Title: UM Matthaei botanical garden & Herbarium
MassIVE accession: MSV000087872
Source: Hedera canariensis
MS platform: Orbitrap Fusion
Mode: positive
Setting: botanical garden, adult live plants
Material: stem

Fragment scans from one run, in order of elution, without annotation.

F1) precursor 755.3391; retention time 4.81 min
64.8869   0.04
106.9688   0.05
139.0387   0.11
141.0538   0.07
186.0906   0.09
195.0652   0.13
207.0655   0.12
227.0915   0.12
290.1536   0.33
302.8549   0.06
307.1801   1.00
308.1635   0.08
350.1756   0.21
353.1864   0.22
367.2011   0.18
383.1898   0.45
383.2397   0.34
489.2434   0.07
515.2558   0.11
533.2554   0.07
549.2567   0.17
575.2762   0.06
593.2808   0.33
695.3147   0.09
745.6707   0.11
755.3355   0.68

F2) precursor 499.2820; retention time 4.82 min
136.0762   0.01
168.1016   0.03
198.1119   0.01
256.1324   0.01
288.1586   0.01
300.1595   0.01
334.1796   0.01
336.1567   0.01
366.1682   0.01
378.2059   0.01
396.2150   0.04
398.2063   0.04
403.2366   0.01
421.2498   0.02
424.2212   0.01
431.2331   0.01
438.2269   0.03
439.2603   0.01
449.2350   0.01
450.2033   0.01
453.2380   0.01
456.2377   0.07
463.2598   0.01
467.2285   0.14
470.2517   0.01
471.2475   0.11
481.2064   0.02
481.2681   0.09
499.2798   1.00

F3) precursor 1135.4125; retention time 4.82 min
85.9355   0.01
175.0384   0.02
207.0649   0.58
232.9987   0.01
369.1161   0.12
411.1918   0.02
478.8257   0.01
484.1856   0.01
516.2034   0.04
544.2004   0.02
559.2452   0.04
587.2378   0.26
699.2433   0.01
731.2834   0.02
749.2908   0.17
767.2995   0.11
929.3688   0.02
1092.3727   0.03
1107.3840   0.06
1135.4102   1.00

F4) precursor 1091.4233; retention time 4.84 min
108.0808   0.02
110.0965   0.04
122.0964   0.01
132.0807   0.02
134.0962   0.02
160.0752   0.02
174.0914   0.01
186.0908   0.06
198.0912   0.03
210.0909   0.02
222.0906   0.01
248.1066   0.01
264.1378   0.02
290.1533   0.26
307.1798   1.00
308.1640   0.03
350.1741   0.19
367.2008   0.21

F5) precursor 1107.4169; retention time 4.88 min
80.9121   0.01
134.0963   0.01
168.1021   0.02
174.0242   0.01
175.0396   0.03
177.0554   0.04
206.2317   0.02
207.0647   0.45
286.3334   0.01
353.1845   0.03
369.1175   0.06
383.1941   0.02
531.2480   0.13
545.2074   0.02
557.2287   0.02
577.2581   0.02
587.2436   0.02
588.2462   0.05
589.2464   0.04
703.2916   0.03
721.2971   0.11
739.3048   0.07
751.2971   0.03
1028.3955   0.02
1064.3666   0.02
1107.4139   1.00

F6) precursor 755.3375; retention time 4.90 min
98.0970   0.02
110.0967   0.06
122.0963   0.03
134.0963   0.04
139.0391   0.04
141.0540   0.02
170.0959   0.02
177.0543   0.04
181.0856   0.03
183.0652   0.04
186.0913   0.06
195.0650   0.09
198.0912   0.04
210.0909   0.03
227.0916   0.04
233.1196   0.02
234.1283   0.04
235.1344   0.03
258.1121   0.03
260.1073   0.03
262.1224   0.05
263.1293   0.08
264.1371   0.02
277.1705   0.03
290.1531   0.27
294.1483   0.10
305.1642   0.16
307.1797   1.00
308.1649   0.05
337.1914   0.10
350.1734   0.16
365.1877   0.07
367.2003   0.13
383.1946   0.03
695.3182   0.02
755.3368   0.73

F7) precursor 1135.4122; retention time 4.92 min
122.0966   0.02
175.0383   0.04
207.0648   0.58
222.1129   0.02
225.0750   0.01
337.7157   0.01
351.1054   0.01
369.1172   0.08
381.1805   0.03
452.1739   0.01
472.1723   0.01
484.1777   0.01
500.1703   0.02
516.1993   0.06
527.2153   0.01
529.2352   0.01
544.1970   0.01
559.2426   0.08
585.2213   0.01
598.1952   0.01
605.2468   0.01
646.2263   0.01
660.2361   0.01
662.2230   0.02
687.2583   0.01
706.2484   0.03
719.2820   0.02
724.2613   0.02
731.2781   0.02
745.6663   0.01
749.2899   0.16
767.2996   0.09
1092.3712   0.03
1105.4087   0.01
1117.3954   0.01
1135.4106   1.00

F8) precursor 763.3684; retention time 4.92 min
277.1329   0.04
278.1372   0.04
303.1494   0.02
304.1522   0.02
321.1602   0.02
322.1616   0.01
366.1924   0.03
381.1801   0.98
382.1833   0.84
383.1918   1.00

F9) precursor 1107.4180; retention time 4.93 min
134.0962   0.02
166.0080   0.01
175.0395   0.04
200.0812   0.01
207.0648   0.53
351.1076   0.02
353.1843   0.15
353.2188   0.01
369.1198   0.06
381.1823   0.03
383.1980   0.03
405.1793   0.02
407.8881   0.01
423.1949   0.02
481.1881   0.02
531.2481   0.64
532.2645   0.01
559.2419   0.06
576.2540   0.02
577.2509   0.07
584.6196   0.02
703.2825   0.02
721.2960   0.32
739.3033   0.17
751.3056   0.02
901.3516   0.02
935.7003   0.01
1078.6497   0.02
1107.4152   1.00

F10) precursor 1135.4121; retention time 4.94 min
122.0969   0.03
157.1507   0.01
175.0388   0.02
185.0683   0.01
207.0647   0.37
222.1132   0.01
369.1173   0.04
369.8087   0.01
381.1808   0.02
516.2012   0.07
559.2414   0.10
605.2508   0.04
642.2205   0.02
662.2236   0.02
706.2512   0.03
717.2751   0.02
719.2822   0.03
731.2830   0.02
749.2902   0.32
767.2993   0.12
795.4214   0.01
929.3759   0.02
1105.4056   0.02
1135.4099   1.00

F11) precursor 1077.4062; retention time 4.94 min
168.1030   0.03
177.0549   0.10
194.1182   0.02
207.0648   0.05
323.1754   0.02
353.1871   0.03
378.7258   0.02
381.1790   0.03
531.2468   0.17
577.2543   0.03
696.2548   0.03
721.2977   0.06
739.3032   0.11
750.2086   0.02
784.6211   0.02
897.1666   0.03
1077.4038   1.00

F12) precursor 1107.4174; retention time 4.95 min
124.1121   0.01
134.0963   0.04
175.0388   0.04
207.0648   1.00
225.0751   0.01
353.1848   0.06
369.1172   0.19
383.1951   0.01
531.2477   0.16
557.2284   0.02
559.2438   0.02
703.2850   0.03
721.2943   0.21
739.3052   0.13
865.3366   0.02
901.3549   0.01
1089.3972   0.01
1107.4152   0.73

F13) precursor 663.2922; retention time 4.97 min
70.0657   0.26
82.0655   0.03
107.0492   0.05
153.0542   0.01
168.9705   0.01
204.1017   0.01
236.1275   0.72
278.1167   0.07
280.1308   0.02
298.1068   0.01
349.7178   0.01
370.9460   0.01
379.1669   0.02
381.1799   1.00
393.1839   0.01
394.1880   0.12
395.1953   0.03
401.9030   0.01
442.1898   0.03
470.7101   0.01
501.2367   0.01
663.2899   0.36

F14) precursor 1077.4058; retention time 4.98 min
108.0814   0.01
134.0965   0.02
145.0277   0.01
167.0714   0.01
177.0543   0.26
207.0642   0.05
321.0977   0.03
334.8113   0.01
339.1085   0.02
353.1851   0.22
393.1788   0.04
405.1808   0.03
423.1928   0.03
531.2479   0.80
532.2539   0.02
533.2646   0.02
559.2440   0.06
576.2472   0.03
577.2521   0.11
636.2070   0.01
721.2947   0.42
739.3051   0.18
774.8303   0.01
901.3563   0.01
1046.1084   0.01
1059.3872   0.01
1077.4041   1.00

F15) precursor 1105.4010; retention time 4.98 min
76.9699   0.01
121.0894   0.01
122.0966   0.04
124.1126   0.01
145.0281   0.02
177.0543   0.17
190.0868   0.01
207.0652   0.01
222.1122   0.03
321.0977   0.02
350.1441   0.01
381.1813   0.02
432.1504   0.01
436.1401   0.01
500.1741   0.02
516.1986   0.08
516.4373   0.01
559.2424   0.12
562.2056   0.01
566.2036   0.01
605.2467   0.04
642.2135   0.01
647.2614   0.01
662.2260   0.01
687.2593   0.01
706.2504   0.02
717.2656   0.02
719.2794   0.05
724.2609   0.02
731.2857   0.01
737.2863   0.02
749.2895   0.39
767.3005   0.11
1062.3568   0.01
1087.4025   0.02
1105.3997   1.00

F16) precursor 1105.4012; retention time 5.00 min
123.1230   0.05
177.0548   0.13
179.1474   0.03
263.9133   0.04
379.1678   0.05
397.1775   0.05
433.2684   0.04
516.2013   0.05
540.1858   0.06
559.2446   0.16
749.2907   0.49
767.2973   0.12
1105.4014   1.00

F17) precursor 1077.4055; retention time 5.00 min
156.8916   0.05
175.0392   0.05
177.0544   0.12
180.0169   0.05
207.0650   0.55
353.1853   0.14
369.1170   0.15
397.1737   0.05
420.9796   0.05
438.4132   0.05
475.5526   0.05
501.2425   0.09
531.2461   0.34
654.5038   0.05
691.2852   0.11
695.4235   0.06
721.2950   0.17
739.3004   0.10
1077.4036   1.00

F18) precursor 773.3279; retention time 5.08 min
76.1046   0.05
100.0849   0.06
337.7301   0.07
339.1689   0.09
374.8719   0.06
385.2117   0.11
457.9199   0.06
555.4677   0.06
567.2355   0.07
581.2646   0.35
599.2727   0.10
670.7529   0.07
727.3181   0.11
745.6249   0.12
755.3062   0.21
773.3274   1.00

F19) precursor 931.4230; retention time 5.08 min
91.0399   0.05
162.8350   0.04
167.0706   0.06
206.0566   0.04
214.0308   0.04
234.1275   0.06
260.1059   0.06
262.1217   0.05
263.1292   0.09
277.1694   0.09
294.1481   0.20
305.1641   0.22
337.1897   0.34
365.1863   0.10
722.8215   0.05
931.4194   1.00

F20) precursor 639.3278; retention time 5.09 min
85.0286   0.03
97.0287   0.01
127.0389   0.02
137.0595   0.07
145.0497   0.02
147.0436   0.04
179.0699   0.13
197.0804   0.03
281.2006   1.00
639.3271   0.14

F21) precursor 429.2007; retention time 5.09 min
69.0784   0.06
147.8201   0.06
218.0811   0.09
220.0978   0.30
222.1120   0.16
261.1221   0.30
327.1691   0.08
355.1635   0.13
369.1773   0.09
382.1810   0.06
397.1746   1.00
411.2064   0.92
412.1897   0.08

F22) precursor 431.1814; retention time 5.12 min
80.0499   0.14
142.0861   0.05
179.0699   0.06
188.0704   0.09
198.0909   0.14
201.1015   0.06
206.0809   0.17
208.0961   0.17
210.0910   0.06
222.1118   0.15
224.0904   0.37
224.1072   0.43
238.1066   1.00
240.1224   0.22
250.1217   0.09
251.1170   0.19
252.1012   0.51
253.1321   0.05
256.1173   0.85
269.1278   0.05
276.1379   0.22
278.1172   0.09
294.1479   0.20
295.1439   0.19
304.1320   0.11
321.1588   0.30
322.1426   0.10
339.1697   0.40
350.2108   0.05
352.1905   0.15
357.1788   0.07
378.2055   0.38
395.2304   0.07
396.2162   0.82
413.2435   0.18
431.1824   0.25

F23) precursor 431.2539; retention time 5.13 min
80.0499   0.02
86.0603   0.02
136.0754   0.02
138.0912   0.02
152.0338   0.03
153.0545   0.04
178.0860   0.03
179.0698   0.06
180.1018   0.08
188.0701   0.13
196.0969   0.02
197.0810   0.02
198.0909   0.03
206.0809   0.17
208.0963   0.33
210.1121   0.03
222.1120   0.29
224.0903   0.51
238.1068   1.00
240.1225   0.40
251.1175   0.03
252.1009   0.09
256.1173   0.84
276.1374   0.02
294.1482   0.03
295.1436   0.04
321.1591   0.05
322.1419   0.02
339.1692   0.09
352.1904   0.03
369.2173   0.02
371.2234   0.04
378.2069   0.07
396.2166   0.15
413.2463   0.04
431.2516   0.20

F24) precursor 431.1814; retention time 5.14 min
80.0500   0.02
86.0604   0.03
110.0599   0.02
136.0754   0.04
138.0912   0.03
139.0386   0.02
152.0336   0.03
153.0543   0.05
162.0547   0.02
164.0701   0.02
168.0654   0.02
177.0541   0.02
178.0850   0.03
179.0697   0.08
180.1015   0.11
188.0702   0.11
197.0799   0.02
198.1123   0.02
206.0808   0.17
208.0964   0.37
210.1124   0.04
211.0966   0.02
222.1121   0.28
224.0907   0.49
238.1068   1.00
240.1224   0.30
251.1166   0.02
252.1023   0.05
256.1173   0.62
276.1372   0.02
321.1585   0.02
339.1690   0.02
371.2221   0.02
378.2048   0.03
396.2155   0.05
431.1796   0.20

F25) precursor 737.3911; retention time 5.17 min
123.1040   0.03
324.1824   0.05
341.1853   0.23
379.2000   0.02
380.2085   0.27
397.2114   1.00

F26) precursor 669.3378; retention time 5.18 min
85.0288   0.04
97.0285   0.01
127.0389   0.01
137.0600   0.01
145.0493   0.02
167.0700   0.08
177.0542   0.05
193.0855   0.02
197.0807   0.02
209.0805   0.10
211.0960   0.03
227.0908   0.16
281.2006   1.00
507.2848   0.02
669.3365   0.33

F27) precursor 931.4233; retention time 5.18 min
167.0708   0.10
234.1266   0.07
260.1060   0.06
262.1200   0.06
263.1303   0.16
277.1701   0.07
294.1480   0.21
305.1650   0.37
337.1905   0.37
337.6920   0.07
365.1870   0.09
367.4048   0.06
380.3216   0.05
452.9125   0.05
614.6553   0.06
680.4794   0.05
702.4763   0.06
931.4196   1.00

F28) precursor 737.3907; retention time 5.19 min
123.1042   0.02
324.1825   0.03
341.1852   0.18
380.2085   0.22
397.2114   1.00

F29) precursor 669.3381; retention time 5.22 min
54.9428   0.02
85.0287   0.03
145.0493   0.02
167.0700   0.07
177.0548   0.05
209.0808   0.09
211.0954   0.02
227.0905   0.13
281.2007   1.00
320.0953   0.02
423.7107   0.02
669.3358   0.40

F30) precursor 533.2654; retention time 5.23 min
85.0286   0.06
100.9481   0.03
161.0598   0.05
167.0699   0.09
180.1016   0.05
230.8239   0.04
265.1667   0.03
325.1531   0.04
339.1691   0.16
340.1773   0.76
341.1848   0.09
360.2749   0.04
497.3129   0.04
515.2499   0.04
533.2645   1.00
